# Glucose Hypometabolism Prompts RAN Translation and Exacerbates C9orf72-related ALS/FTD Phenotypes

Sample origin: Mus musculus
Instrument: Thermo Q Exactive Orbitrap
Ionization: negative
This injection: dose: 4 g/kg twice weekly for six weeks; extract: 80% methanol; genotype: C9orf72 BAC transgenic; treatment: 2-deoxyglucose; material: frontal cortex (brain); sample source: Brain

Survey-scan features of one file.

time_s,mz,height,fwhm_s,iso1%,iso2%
30,88.004,5.3e5,34,-,-
74,88.004,5.1e5,41,-,-
112,89.024,4.7e5,118,-,-
119,239.060,3.9e5,15,-,-
124,395.247,5.9e5,12,13,-
124,455.197,3.7e5,16,13,10
126,515.218,4.1e5,16,19,8
128,239.129,9.0e5,10,14,-
129,168.989,3.7e6,7,3,-
129,212.979,3.4e6,7,4,-
132,88.004,5.3e5,87,-,-
133,293.176,4.8e5,13,18,-
146,162.982,5.2e5,9,-,-
148,349.002,1.1e6,13,16,4
151,157.123,8.3e5,18,10,-
152,144.045,7.3e5,10,-,-
153,173.118,4.3e5,10,10,-
160,121.030,3.2e6,10,7,-
160,201.113,3.6e5,10,10,-
161,333.008,1.3e6,11,16,5
165,336.222,3.1e6,15,9,1
169,239.033,3.8e5,8,8,-
171,143.108,2.6e6,10,9,-
171,138.020,6.3e5,10,6,-
174,242.176,1.1e6,6,14,-
175,514.284,7.6e6,7,29,3
175,171.103,1.2e6,7,12,-
175,216.124,5.1e5,5,12,-
175,159.103,4.6e5,12,8,-
176,321.210,1.3e7,7,8,1
176,357.187,7.8e5,7,8,34
176,145.087,6.4e5,7,8,-
176,320.207,5.9e5,7,-,-
177,384.206,5.5e5,7,9,-
182,365.200,5.7e5,15,11,-
183,155.002,7.5e5,12,-,-
187,113.989,5.8e5,4,-,-
190,112.981,6.7e5,6,-,-
191,211.010,2.5e6,16,6,1
191,112.982,5.0e5,5,-,-
191,113.017,3.7e5,4,-,-
195,113.989,3.3e6,7,-,-
195,112.981,1.3e6,6,-,-
195,174.986,9.3e5,31,4,-
195,121.029,6.5e5,17,-,-
196,112.954,7.9e5,12,-,-
199,112.986,1.8e8,17,2,-
199,226.978,8.3e6,13,4,1
199,248.960,8.4e5,10,5,-
199,170.833,4.2e5,118,-,-
201,194.988,4.7e5,18,-,-
202,112.990,1.5e6,12,-,-
202,112.982,1.4e6,12,-,-
202,155.002,7.9e5,17,-,-
202,113.018,7.7e5,12,-,-
204,121.029,6.7e5,100,-,-
204,112.955,6.3e5,10,-,-
206,112.991,6.9e5,12,-,-
206,112.992,4.0e5,10,-,-
208,155.002,8.6e5,99,-,-
209,88.004,5.4e5,22,-,-
210,116.907,6.2e5,9,-,-
212,88.004,5.2e5,5,-,-
212,121.041,4.4e5,18,9,6
213,118.904,7.2e5,15,-,-
213,162.894,3.6e5,15,-,-
214,160.897,3.5e5,16,-,-
215,88.004,5.4e5,17,-,-
218,241.083,4.5e5,21,-,-
219,301.104,4.1e5,23,14,-
224,137.024,1.3e6,17,8,-
231,88.004,4.7e5,5,-,-
241,181.992,5.3e5,15,7,5
244,159.066,3.8e5,23,9,-
251,131.071,1.5e6,21,7,-
260,88.004,4.9e5,9,-,-
273,227.067,4.1e5,16,10,-
282,111.020,7.2e6,13,5,-
289,145.051,5.3e5,15,7,-
289,88.004,5.1e5,12,3,-
289,113.024,3.6e5,19,5,-
293,233.103,5.2e6,13,11,1
299,88.004,5.5e5,18,-,-
299,130.087,4.9e5,102,-,-
307,129.019,6.1e5,91,-,-
313,533.186,1.0e6,16,22,4
313,267.093,7.6e5,16,9,-
313,117.056,4.3e5,5,-,-
314,121.029,2.8e6,17,8,-
314,190.054,2.2e6,13,7,4
315,326.111,3.9e7,16,13,2
316,134.047,1.3e7,22,6,-
316,266.089,6.8e6,16,-,-
316,302.066,5.4e6,18,11,32
316,541.172,3.1e6,18,23,-
316,329.085,1.7e6,22,-,-
316,540.176,7.6e5,18,-,-
320,117.056,1.8e6,13,5,-
326,121.029,1.4e6,27,-,-
326,88.004,5.5e5,24,-,-
341,112.052,3.6e6,13,5,-
351,155.002,9.2e5,28,-,-
354,112.986,1.4e6,48,-,-
354,88.004,5.1e5,11,-,-
355,455.021,1.3e6,14,15,51
355,482.040,4.2e5,15,14,16
356,243.062,1.3e7,14,10,1
356,279.039,4.2e6,14,10,33
356,306.058,2.4e6,17,-,-
356,419.045,2.2e6,14,14,17
356,671.100,4.2e5,12,30,20
356,479.066,3.9e5,14,19,17
358,303.083,3.7e6,14,12,2
358,325.065,4.3e5,15,14,-
358,452.135,3.9e5,10,19,-
359,111.020,9.9e5,19,6,-
359,487.132,4.9e5,11,20,5
360,295.609,5.3e5,12,28,-
364,88.004,5.5e5,10,-,-
364,378.061,4.4e5,10,13,4
364,116.072,3.6e5,101,-,-
365,89.024,5.3e5,166,-,-
366,137.036,1.0e6,12,7,-
368,133.992,1.6e6,12,4,4
369,151.061,9.1e5,15,7,-
369,129.019,8.4e5,67,-,-
369,379.101,5.8e5,10,16,3
374,136.028,4.6e5,12,6,-
375,135.031,3.3e7,12,6,-
375,293.052,1.6e6,12,10,-
375,217.034,4.9e5,20,8,-
378,192.034,7.8e5,11,6,4
378,102.020,4.9e5,15,4,-
381,88.004,5.3e5,16,-,-
383,208.986,7.9e5,44,6,35
383,89.024,6.4e5,16,-,-
392,146.908,3.5e5,23,-,-
393,115.040,9.5e5,23,5,-
397,164.072,7.5e6,14,10,-
397,192.034,6.6e5,13,6,-
398,164.986,1.2e6,13,5,4
400,594.241,1.0e6,15,30,10
400,103.040,7.4e5,14,5,-
402,296.617,3.1e6,15,31,-
409,130.087,1.4e7,14,0,-
409,200.002,2.8e6,12,8,5
409,131.091,9.4e5,12,6,-
412,119.035,7.1e6,279,-,-
412,88.004,6.1e5,31,3,-
416,87.009,6.0e5,16,4,-
418,118.918,7.8e5,10,-,-
419,132.012,4.4e5,7,-,-
420,330.069,7.8e5,13,13,-
420,303.050,7.3e5,14,11,31
421,110.976,7.2e5,6,-,-
422,267.073,4.3e7,13,11,1
422,535.154,2.9e6,11,22,5
422,803.235,5.0e5,11,33,8
422,268.071,4.6e5,13,-,-
424,486.184,7.1e5,10,23,3
424,349.077,5.3e5,24,-,-
424,281.099,5.2e5,12,12,-
425,437.214,8.1e5,8,19,-
426,218.103,9.7e6,11,10,1
426,557.136,5.3e5,18,-,-
426,309.113,3.9e5,11,14,-
427,410.130,1.2e6,11,16,3
427,392.120,1.0e6,11,18,4
431,226.012,3.5e5,12,9,30
432,226.996,3.3e6,14,7,35
433,129.019,2.0e6,56,6,1
433,254.015,2.0e6,12,8,2
433,191.020,1.0e6,29,-,-
433,236.005,5.7e5,15,7,-
435,233.030,2.2e6,136,-,-
435,173.009,1.7e6,20,7,1
435,82.954,9.0e5,4,-,-
435,142.999,5.4e5,14,6,-
435,111.009,5.3e5,48,6,-
438,84.951,1.6e6,5,-,-
438,130.051,1.1e6,11,6,-
438,160.061,3.6e5,11,8,-
447,273.997,5.7e5,28,9,34
449,82.954,1.3e7,14,0,35
449,274.981,1.1e7,27,7,33
449,256.971,2.8e6,28,7,32
451,188.897,6.8e6,15,-,-
451,190.895,4.4e6,15,-,-
451,192.891,7.2e5,13,-,-
452,203.083,1.0e6,14,12,-
452,242.078,3.7e5,13,9,-
454,223.082,4.6e5,13,8,-
456,148.044,2.5e6,10,5,5
456,181.051,5.2e5,13,12,-
457,103.040,1.7e6,14,5,-
459,82.954,1.3e7,14,-,-
460,114.020,8.4e5,17,-,-
461,256.919,8.0e5,24,-,-
464,89.024,1.3e6,41,-,-
465,123.902,4.3e5,51,-,-
468,141.017,4.2e6,276,-,-
469,129.019,1.5e6,22,-,-
471,142.999,3.6e5,19,7,-
474,89.024,1.3e8,6,-,-
474,155.002,2.1e6,110,2,-
476,187.047,4.5e5,9,-,-
479,90.028,1.4e7,7,1,-
479,201.038,7.5e5,11,5,-
479,115.021,6.1e5,17,-,-
479,247.014,5.7e5,17,-,-
480,187.042,7.1e7,15,7,1
480,186.046,1.9e7,15,2,26
480,179.056,2.2e6,11,7,-
480,221.012,1.5e6,10,7,6
480,171.027,1.2e6,16,-,-
481,89.024,4.1e8,11,4,1
481,112.986,1.1e6,18,-,-
481,125.001,5.0e5,15,-,-
481,281.051,4.1e5,26,11,-
483,288.986,1.1e6,17,-,-
483,87.009,1.1e6,76,-,-
483,270.975,5.7e5,17,-,-
484,89.002,1.9e6,12,-,-
484,115.040,3.9e5,29,-,-
485,89.047,1.5e6,13,6,-
486,89.047,7.3e5,10,-,-
486,263.041,4.7e5,24,19,-
486,112.999,3.5e5,580,-,-
487,89.028,1.5e6,15,-,-
487,114.056,1.5e6,5,-,-
489,116.072,5.3e6,12,5,-
489,142.998,6.4e5,6,-,-
490,228.993,9.6e5,29,7,-
490,117.019,6.5e5,174,-,-
491,88.004,6.3e5,123,-,-
492,282.084,2.0e6,14,10,-
492,89.028,8.9e5,14,-,-
493,226.996,2.9e6,29,-,-
493,114.056,2.5e6,7,6,-
493,208.986,8.0e5,21,7,30
493,111.009,6.5e5,23,-,-
495,99.009,7.6e5,42,5,-
495,347.026,4.8e5,13,14,-
497,117.019,6.4e5,6,-,-
498,141.017,4.5e6,42,-,-
500,89.024,9.1e7,13,3,1
500,173.009,2.5e6,39,-,-
500,222.135,2.2e6,16,10,1
500,151.061,9.2e5,12,8,-
500,217.083,4.5e5,12,10,-
503,151.026,1.6e7,15,6,-
503,152.002,1.4e6,12,4,6
504,217.003,2.2e6,176,-,-
504,142.998,1.3e6,33,6,-
506,302.052,3.1e6,11,9,2
506,280.069,1.2e6,10,12,-
506,319.078,5.2e5,11,19,-
507,128.035,2.6e7,11,0,1
507,320.062,5.7e6,11,12,2
507,129.039,1.4e6,11,3,-
507,116.072,7.7e5,10,-,-
509,90.028,2.1e6,8,-,-
513,155.010,1.1e6,8,7,-
513,214.022,5.9e5,11,8,-
514,89.024,4.4e7,8,3,-
514,220.119,1.7e6,10,9,-
515,146.082,6.1e5,11,7,-
515,116.072,5.4e5,194,-,-
516,283.078,4.5e5,13,8,-
518,222.135,5.3e6,6,10,1
518,347.026,5.8e5,7,13,-
519,208.119,2.4e6,6,9,-
519,105.019,8.7e5,7,-,-
519,190.036,8.0e5,11,-,-
519,206.103,3.8e5,11,8,-
520,187.072,6.3e5,10,8,-
520,194.103,4.0e5,7,8,-
521,420.028,4.5e5,13,14,19
523,89.024,2.9e7,6,-,-
523,236.005,3.9e6,23,7,-
523,253.031,8.4e5,21,8,-
524,146.966,6.0e5,9,-,-
525,254.015,1.2e7,15,7,2
525,91.004,1.4e6,12,2,-
525,105.019,1.3e6,20,3,-
525,163.025,4.1e5,21,6,-
526,202.987,8.2e5,20,6,-
527,127.001,1.2e6,25,4,-
527,219.015,4.0e5,21,-,-
529,180.067,2.7e6,14,10,-
531,146.046,1.2e6,11,5,-
536,140.986,4.7e5,25,-,-
537,226.996,3.4e6,45,7,32
537,208.986,5.7e5,24,-,-
540,185.022,1.4e6,10,5,-
540,377.049,4.1e5,9,13,-
544,189.040,1.3e6,10,9,-
545,121.029,1.2e6,111,-,-
546,157.037,5.7e5,8,-,-
549,124.991,2.5e7,14,2,4
549,317.018,3.7e6,14,9,5
549,181.072,1.4e6,14,7,1
549,299.008,6.2e5,16,-,-
550,298.957,1.3e6,14,-,-
550,157.037,5.6e5,9,5,-
550,376.934,4.9e5,15,16,16
555,89.024,1.5e7,14,-,-
555,75.009,5.4e5,71,4,-
558,171.066,1.2e6,14,9,-
559,126.905,3.2e6,15,-,-
559,318.932,9.9e5,16,7,-
560,215.838,4.0e5,19,-,-
563,230.103,1.2e6,13,11,-
564,232.979,4.2e5,21,-,-
565,172.958,1.3e6,23,-,-
567,89.024,1.3e7,5,-,-
567,117.019,6.8e5,60,-,-
567,189.004,3.6e5,18,8,7
568,155.002,2.9e6,47,-,-
569,152.996,3.5e6,10,3,1
569,345.023,1.2e6,9,12,-
569,326.961,4.9e5,7,-,-
572,88.040,1.5e6,4,-,-
572,196.028,6.1e5,12,5,4
572,239.077,4.1e5,21,9,-
573,179.056,8.1e5,18,7,3
575,114.936,5.7e5,78,-,-
576,316.116,1.1e7,11,11,2
576,129.019,2.7e6,55,-,-
576,242.080,2.0e6,11,7,-
576,181.029,8.1e5,11,6,5
576,239.115,6.1e5,10,9,-
576,252.066,5.3e5,11,9,-
578,132.030,1.6e6,8,4,-
578,130.052,4.3e5,6,-,-
578,310.126,3.9e5,20,11,-
579,88.040,2.1e7,6,-,-
579,387.165,3.8e6,11,13,2
579,112.052,1.6e6,6,-,-
580,304.079,5.6e5,16,12,-
580,149.045,4.5e5,18,-,-
580,130.057,3.8e5,7,-,-
581,123.902,8.4e5,28,-,-
582,130.062,6.9e7,12,0,-
582,88.040,3.2e7,7,-,-
582,119.035,7.2e6,128,-,-
582,261.131,5.2e6,11,9,1
582,131.065,3.2e6,12,2,-
582,392.201,1.9e6,8,12,2
582,114.936,5.8e5,36,-,-
582,654.340,5.0e5,10,28,-
583,105.019,1.5e6,10,4,-
583,131.059,7.7e5,12,5,-
583,166.039,3.6e5,11,-,-
585,88.040,3.1e7,10,0,-
585,283.114,1.1e6,23,10,-
585,212.065,6.4e5,20,8,-
586,112.052,5.0e6,27,5,-
586,89.044,1.0e6,14,13,-
586,187.097,9.7e5,12,10,-
586,294.993,5.4e5,18,6,-
587,253.131,3.5e5,10,14,-
589,127.051,9.4e5,12,6,-
591,125.018,4.4e5,13,-,-
591,228.081,3.5e5,12,9,-
592,292.067,2.1e6,10,11,-
592,142.998,1.1e6,16,6,-
592,139.984,6.4e5,12,-,-
592,161.057,3.8e5,11,-,-
593,118.051,2.0e7,11,4,1
593,310.078,4.0e6,11,11,2
593,298.114,1.8e6,10,11,2
593,309.094,5.3e5,12,14,6
595,88.040,9.1e6,8,-,-
595,292.016,1.3e6,11,-,-
595,236.005,5.2e5,25,8,-
597,129.019,3.2e6,37,-,-
597,147.030,2.3e6,55,-,-
598,226.996,2.2e6,23,-,-
598,254.015,2.0e6,21,7,2
598,154.062,1.8e6,21,7,-
598,228.993,7.0e5,24,-,-
599,117.019,7.4e5,31,-,-
599,143.108,4.0e5,527,-,-
599,131.046,3.7e5,12,-,-
599,174.041,3.5e5,13,-,-
600,135.030,1.6e7,11,4,-
600,89.024,8.5e6,7,-,-
600,121.029,1.1e6,85,-,-
603,327.057,2.1e6,11,12,3
603,308.995,9.6e5,11,-,-
605,287.052,1.7e6,11,10,2
605,172.958,1.2e6,18,-,-
606,245.043,4.5e6,10,6,1
606,88.004,6.1e5,63,-,-
606,189.004,3.7e5,17,8,-
610,89.024,7.3e6,7,-,-
610,216.088,1.4e6,11,8,-
610,319.027,4.6e5,7,-,-
611,155.002,3.2e6,41,3,-
